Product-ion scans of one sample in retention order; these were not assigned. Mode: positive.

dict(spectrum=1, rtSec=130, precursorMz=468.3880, mz=np.array([468.3842,283.1762,451.3681,133.0828,89.0596,417.0322,141.0924,327.2845,415.3206,343.0555,177.1100,288.9039,57.0730,197.9246,195.1186,127.1207,301.9441]), relInt=np.array([100,60,21,15,15,12,11,10,9,8,8,7,4,4,3,3,2]))

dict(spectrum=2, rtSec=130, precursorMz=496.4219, mz=np.array([496.4195,283.1751,184.0728,479.3992,478.3360,133.0855,104.1070,89.0618,239.1474,373.9705,281.0502,313.2775,60.0810]), relInt=np.array([100,90,74,29,23,22,14,12,11,10,6,5,4]))

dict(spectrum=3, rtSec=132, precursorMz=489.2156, mz=np.array([377.0912,433.1530,489.2211,321.0274,147.0210,429.0731,175.0168]), relInt=np.array([100,93,63,40,15,6,6]))

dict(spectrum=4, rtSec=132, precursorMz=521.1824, mz=np.array([521.1868,59.0615,356.9631,338.8846]), relInt=np.array([100,49,21,17]))

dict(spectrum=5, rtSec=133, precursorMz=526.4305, mz=np.array([526.4279,327.1978,184.0738,185.0774,186.0780,509.4047,133.0894,177.1180,89.0630,509.4467,431.0941,87.0970,319.9655]), relInt=np.array([100,40,37,30,22,14,9,9,3,3,3,2,2]))

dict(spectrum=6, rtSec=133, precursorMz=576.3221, mz=np.array([576.3243,531.2676,88.1131,119.0851,411.1743,397.1992,263.1298,133.0646,516.2239,307.1182]), relInt=np.array([100,34,14,12,9,6,5,3,2,2]))

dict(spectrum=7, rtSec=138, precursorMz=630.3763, mz=np.array([630.3782,531.2755,355.0722,411.1766,613.2605,297.0800,613.4657,595.1429,517.0887,223.0516,613.2115,595.1143,528.2216,490.1210,100.1106,119.0849,595.1677,371.1052,283.0354,281.0468,570.1755,510.1846,402.2000,518.9935,399.2659,373.0910,357.0686]), relInt=np.array([100,21,11,10,9,8,6,6,6,5,5,5,5,4,4,4,4,4,3,3,2,2,2,1,1,1,1]))

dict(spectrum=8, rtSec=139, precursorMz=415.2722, mz=np.array([295.1932,313.2051,355.2155,303.0868,373.2233,98.9758]), relInt=np.array([100,40,26,16,10,4]))

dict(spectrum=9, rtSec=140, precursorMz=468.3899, mz=np.array([468.3855,283.1774,415.3467,89.0615,451.3737,388.2503,127.1128,417.0225,215.9013,313.2208,133.0807,113.0603,433.0795,364.9969,313.2096,433.0646,200.0171,88.1106,177.1088,109.0994,433.3624,405.3607,133.0911,347.9114]), relInt=np.array([100,71,22,18,14,13,11,10,9,9,7,7,7,6,6,6,5,5,4,3,3,3,3,3]))

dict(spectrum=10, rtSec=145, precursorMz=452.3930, mz=np.array([239.1497,452.3987,435.3683,133.0834,289.9567,89.0604,331.9720,369.1270,392.1701,417.2516,149.0209,399.3252,271.9463,195.1267,177.1090,435.2374,59.0624,324.9977,127.1117,243.9966,410.3028,206.9096,341.0110,341.0276]), relInt=np.array([100,90,38,22,15,14,11,11,11,10,10,9,8,8,7,6,6,5,5,5,4,4,4,4]))

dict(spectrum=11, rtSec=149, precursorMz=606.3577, mz=np.array([606.3580,546.3516,487.2790,547.3034,104.1080,508.3419,506.3583,571.2018,548.3698,508.3272,589.3474,564.3557,554.3465,502.2207,467.0130,449.2515,443.2441,546.3750,518.7683,104.1178,461.2543,59.0648,221.0139,545.9665,490.3130,431.2231]), relInt=np.array([100,20,12,8,8,8,8,7,5,5,4,4,4,4,4,4,4,3,3,2,2,1,1,1,1,1]))

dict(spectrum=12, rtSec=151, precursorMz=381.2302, mz=np.array([321.2110,339.2218,381.2296,172.9431,260.9571]), relInt=np.array([100,25,14,8,5]))

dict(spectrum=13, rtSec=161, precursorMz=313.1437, mz=np.array([149.0245,91.0564,239.0720,313.1465,205.0862]), relInt=np.array([100,47,37,14,11]))

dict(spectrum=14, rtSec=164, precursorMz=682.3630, mz=np.array([682.3625,637.3038,581.2408,525.1701,393.0842]), relInt=np.array([100,20,11,1,1]))

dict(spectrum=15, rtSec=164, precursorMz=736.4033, mz=np.array([736.4070,100.1133,637.3060,632.2035,623.1235,83.0860]), relInt=np.array([100,12,1,1,1,1]))

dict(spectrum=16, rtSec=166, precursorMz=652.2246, mz=np.array([388.9852,652.2256,326.9749,539.0566,400.9881,407.0058,467.0294,643.2915,485.8556,463.0031,539.0871,637.3097,406.8207,406.9830,589.9399,462.9940,450.9889,531.8864,529.7988,227.1718,485.9707,462.9643,449.7989,425.7758,384.9655,184.0740,601.0797,530.2943]), relInt=np.array([100,79,59,59,58,51,47,46,40,39,38,37,37,37,35,35,35,33,33,33,32,31,31,30,28,27,27,25]))

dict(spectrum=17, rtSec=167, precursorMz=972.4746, mz=np.array([637.3004,654.3390,972.4853,659.2892,637.3539,880.5429,850.2168,810.2604,806.3161,581.2510,859.2042,822.2459,769.2201,937.1970,912.1943,819.1711,787.3292,654.3169,525.1959,336.1284,335.1097]), relInt=np.array([100,54,39,27,17,14,13,13,13,12,10,10,10,7,7,7,6,6,5,4,4]))

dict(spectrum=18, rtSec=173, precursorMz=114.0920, mz=np.array([114.0917,79.0568,77.0403,96.0825,69.0744]), relInt=np.array([100,17,8,3,3]))

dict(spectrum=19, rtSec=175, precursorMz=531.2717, mz=np.array([531.2732,119.0859,133.0665,397.1997,263.1269,411.1775,235.1542,526.3870,243.0939,129.0557,281.9287,471.1194,411.2093,354.9195,529.6202]), relInt=np.array([100,60,25,20,15,9,7,5,4,4,4,3,3,3,2]))

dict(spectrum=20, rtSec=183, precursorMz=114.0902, mz=np.array([114.0911,96.0791,79.0659,69.0721,56.0535,55.0554,55.0206]), relInt=np.array([100,11,10,7,6,3,2]))

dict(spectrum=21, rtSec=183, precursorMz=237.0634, mz=np.array([98.9749,195.0316,158.9944,116.9716,159.0064,159.0345,71.9529,159.0515,177.0188]), relInt=np.array([100,44,38,32,22,15,12,11,8]))

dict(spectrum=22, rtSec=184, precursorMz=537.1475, mz=np.array([371.0988,355.0717,223.0622,281.0518,372.9335,266.9982,207.0297,414.9348,377.8844,225.0419,355.1010,429.0827,268.9700]), relInt=np.array([100,96,41,40,19,14,11,10,10,8,7,5,4]))

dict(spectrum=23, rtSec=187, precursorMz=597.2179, mz=np.array([59.0637,434.8825,554.9116,476.9502,372.9369,368.8111,369.0551,390.9341,312.9160,518.8889,474.8166,416.9452,148.8445,355.0632]), relInt=np.array([100,41,29,21,19,19,19,14,13,11,11,9,6,5]))

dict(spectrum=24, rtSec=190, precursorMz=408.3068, mz=np.array([149.0240,391.2835,279.1619,167.0341,250.1796,391.3465]), relInt=np.array([100,67,14,11,7,6]))

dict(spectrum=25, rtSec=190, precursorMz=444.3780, mz=np.array([315.1787,342.2312,217.9614,235.9717,384.2441,59.0643,324.2223,175.9184,323.9425,427.2719,444.3745,172.9424,402.2683,130.9314,339.9746,339.9460,399.2664,297.9824,278.0080,324.2379,149.0188,261.9213,133.0853,129.9321,185.1113,342.2607,323.2196,172.9750]), relInt=np.array([100,94,91,78,66,66,66,63,63,58,47,46,45,44,42,42,34,29,28,28,27,27,26,26,23,21,20,15]))

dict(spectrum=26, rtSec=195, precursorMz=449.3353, mz=np.array([449.3378,59.0634,389.2535,372.1077,356.0629,367.2809,363.2264,407.2596,266.9966,165.0093,389.3415,104.9926]), relInt=np.array([100,47,29,20,20,19,14,13,12,8,7,4]))

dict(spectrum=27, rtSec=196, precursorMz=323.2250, mz=np.array([323.2264,262.9733,159.0319,98.9746,158.9948,203.0263,56.9670,71.9559,116.9919]), relInt=np.array([100,16,12,9,4,4,4,1,1]))

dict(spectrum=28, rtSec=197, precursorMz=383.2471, mz=np.array([323.2267,341.2389,81.0712,98.9796,216.9457,112.9283,296.9818,236.9292,309.2088]), relInt=np.array([100,62,11,10,7,7,6,6,4]))

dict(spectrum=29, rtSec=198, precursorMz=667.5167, mz=np.array([607.5054,323.2260,457.2157,439.2025,309.2197,409.1973,341.2325,327.2153,501.1892,607.4521,570.4473]), relInt=np.array([100,74,39,38,36,27,17,16,15,11,5]))

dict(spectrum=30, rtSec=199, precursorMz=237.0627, mz=np.array([98.9760,158.9969,195.0356,219.0197,159.0336,177.0109,116.9692,116.9876,219.0922,116.9808,131.9661,117.0194]), relInt=np.array([100,49,32,28,28,27,26,12,8,5,4,4]))

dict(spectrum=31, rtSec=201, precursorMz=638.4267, mz=np.array([527.0130,603.0845,543.0483,464.9989,621.0891,448.9732,466.9791,386.9489,638.4344,464.0080,404.9565,545.0247,197.0770,447.9818,390.9781,526.0098,451.0098,525.0295,542.0477,526.0317,483.0126,385.9496]), relInt=np.array([100,79,66,59,31,28,24,20,19,15,11,11,10,9,8,8,7,7,6,6,5,5]))

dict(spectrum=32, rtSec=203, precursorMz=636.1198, mz=np.array([525.0152,601.0822,541.0461,463.0000,636.1216,446.9661,384.9546,464.9766,450.9897,619.0889,543.0363,197.0778,388.9764,135.0629,402.9706,402.9572,575.9321]), relInt=np.array([100,68,61,56,46,29,22,13,13,12,11,9,9,7,6,5,4]))

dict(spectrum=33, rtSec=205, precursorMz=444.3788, mz=np.array([444.3799,235.9814,59.0631,427.3107,175.9151,322.0100,384.0721,384.0116,217.9631,384.3488,172.9434,215.9873,384.1758,340.0088,320.9800,295.9767,280.8919,243.9533,427.3982,193.9303,190.9486,157.9045,154.9303,216.9362,156.1051,324.2298,297.9662,297.9808]), relInt=np.array([100,70,41,40,37,35,34,30,29,25,23,19,17,16,15,15,14,13,13,12,12,11,11,10,8,8,7,7]))

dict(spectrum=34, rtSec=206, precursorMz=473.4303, mz=np.array([413.2673,414.2711,88.1137,473.4313,413.2978,413.2195,411.9409,353.0082,348.9348,322.9503,231.0217,393.1530,353.2367]), relInt=np.array([100,33,21,13,12,7,7,6,6,6,5,5,5]))

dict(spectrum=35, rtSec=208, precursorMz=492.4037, mz=np.array([102.1279,475.2953,363.1718,419.2325,492.4018,307.1102,251.0460,325.2201]), relInt=np.array([100,62,53,29,27,16,14,5]))

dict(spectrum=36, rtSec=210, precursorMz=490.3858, mz=np.array([490.3849,100.1137,473.1471,371.2431,455.3418,383.1497,309.1243,83.0889,393.3282,473.2783,430.0182,323.8972,385.0936,318.1029,369.1928,341.9785,88.1137]), relInt=np.array([100,69,34,27,21,15,13,12,11,9,9,8,6,6,5,4,4]))

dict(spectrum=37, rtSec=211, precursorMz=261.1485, mz=np.array([98.9763,201.0782,99.9820,158.9958,141.0001,159.9955,178.0415,200.0219,116.9834,160.0406,140.0047,177.0035,140.9607,178.0118,160.0071]), relInt=np.array([100,45,39,28,27,20,17,12,11,10,9,7,6,6,6]))

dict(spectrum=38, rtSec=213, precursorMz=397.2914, mz=np.array([256.9694,149.0256,285.1672,274.9725,173.0416,380.2287,256.9482,150.0237,277.0048,149.0194,102.0611,316.9810,155.0277]), relInt=np.array([100,69,60,51,44,25,24,14,13,12,8,7,5]))

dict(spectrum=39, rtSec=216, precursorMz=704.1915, mz=np.array([355.0693,704.1941,371.0995,429.0847,281.0486,669.1732,223.0621,373.0830,341.0145,447.0949,445.1227,297.0816,687.1624,299.0625,266.9945,207.0306,579.0948]), relInt=np.array([100,76,43,39,25,21,19,13,12,12,8,8,7,7,6,5,4]))

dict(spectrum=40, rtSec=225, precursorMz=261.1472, mz=np.array([98.9756,158.9950,159.0369,141.0072,99.9797,159.0084,160.0370,201.0629,200.0211,140.0012,159.9985,158.0177,159.9686,201.0214,56.9647,180.9759]), relInt=np.array([100,34,29,21,20,15,13,12,12,11,9,7,6,6,5,5]))

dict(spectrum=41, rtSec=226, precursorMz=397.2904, mz=np.array([397.2910,173.0427,149.0217,256.9638,285.1720,216.9509,274.9722,303.1754,150.0266,380.2234,155.0289,380.2085,232.8827,214.9511,250.0809,214.9862,220.9317,379.2054,337.2222,276.8719,276.9540,191.0526,380.1869,354.8966,336.9437,317.0171]), relInt=np.array([100,35,23,22,17,15,10,9,9,9,8,6,6,5,4,4,2,2,2,2,2,2,2,2,1,1]))

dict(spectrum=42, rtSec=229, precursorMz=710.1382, mz=np.array([537.0171,599.0328,615.0633,710.1344,135.0622,675.1032,197.0764,555.0239,525.0181,462.9977,693.1107,598.9786,587.7726,587.0432]), relInt=np.array([100,50,46,42,32,28,15,14,11,10,8,7,5,5]))

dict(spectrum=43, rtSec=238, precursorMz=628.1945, mz=np.array([355.0700,371.1015,628.1931,445.1200,223.0637,281.0508,341.0179,266.9987,429.0881,593.1544,297.0822,285.0096,611.1674,207.0320,299.0612,359.0276]), relInt=np.array([100,96,44,30,29,21,18,17,17,9,9,7,6,5,4,4]))

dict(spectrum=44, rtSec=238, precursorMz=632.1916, mz=np.array([632.1929,373.0984,357.0680,359.0658,375.0982,358.0699,374.1001,449.1167,372.1014,225.0597,283.0504,355.0703,356.0723,223.0613,371.1016,447.1169,433.0857,343.0148,597.1573,269.0003,431.0851,299.0818,281.0514,224.0659,448.1180,345.0154,432.0850,270.9909]), relInt=np.array([100,70,68,49,47,39,35,21,20,19,16,16,15,15,14,14,13,13,12,11,10,9,9,8,8,8,7,6]))

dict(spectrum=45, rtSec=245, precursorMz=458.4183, mz=np.array([398.2957,88.1135,416.3062,458.4150,441.3193,173.0408,286.1766,285.1656,174.0453,155.0308,205.9663,95.0906,156.0360,415.2994]), relInt=np.array([100,51,26,18,14,12,10,9,6,6,5,5,4,4]))

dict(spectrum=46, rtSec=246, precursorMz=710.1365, mz=np.array([537.0172,710.1398,599.0333,615.0621,135.0617,675.1003,197.0781,462.9976,555.0289,525.0159]), relInt=np.array([100,66,63,33,29,14,14,7,6,4]))

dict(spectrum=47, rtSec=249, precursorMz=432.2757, mz=np.array([415.2519,432.2808,133.0867,89.0610]), relInt=np.array([100,80,16,12]))

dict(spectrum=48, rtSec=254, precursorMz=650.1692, mz=np.array([477.0511,650.1721,539.0675,135.0623,555.0950,326.9666,388.9821,197.0769,633.1469,615.1260,539.0162,465.0474,403.0298,344.9748,555.0450,615.0810,476.9965,461.0177,450.9904,406.9962,215.0861]), relInt=np.array([100,87,81,64,55,40,36,28,28,27,20,17,11,10,8,8,8,7,7,5,4]))

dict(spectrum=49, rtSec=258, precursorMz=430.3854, mz=np.array([430.3888,297.2767,174.1475,156.1377,88.1142,413.3074,370.1941,310.1773,333.3044,384.3243,57.0733,412.3784,369.9696,98.0975,342.0228,307.9987,239.2451,389.3455,138.1250,267.8957,265.9617,266.1568]), relInt=np.array([100,17,9,5,3,2,2,2,2,2,1,1,1,1,1,1,1,1,1,1,1,1]))

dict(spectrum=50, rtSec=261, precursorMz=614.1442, mz=np.array([614.1429,579.1011,341.0182,563.0732,400.9842,474.9977,415.0457,489.0530,597.1027,281.0530,431.0683,505.0934,357.0508,223.0634,301.0407,326.9643,297.0924,355.0760,149.0438,505.0682,324.9844,207.0338,223.0759,579.1411,147.0653,299.0572,489.0847,597.1353]), relInt=np.array([100,75,36,36,33,31,30,28,22,20,18,17,17,16,14,14,9,8,7,7,7,7,7,6,5,5,4,4]))

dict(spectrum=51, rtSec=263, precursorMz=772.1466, mz=np.array([661.0475,772.1571,755.1333,599.0357,197.0765,598.9987,660.9957,429.0868,587.0358,737.0721,135.0607,737.1017,525.0240,677.0737,649.0533,737.1316,413.2687,524.9559,215.0966,309.1506,587.0057,525.0002,755.1018,710.0554,665.0539,598.9609]), relInt=np.array([100,71,40,39,35,30,25,24,18,16,13,11,10,9,9,8,8,7,7,6,6,5,5,5,4,4]))

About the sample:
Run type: pooled QC
Data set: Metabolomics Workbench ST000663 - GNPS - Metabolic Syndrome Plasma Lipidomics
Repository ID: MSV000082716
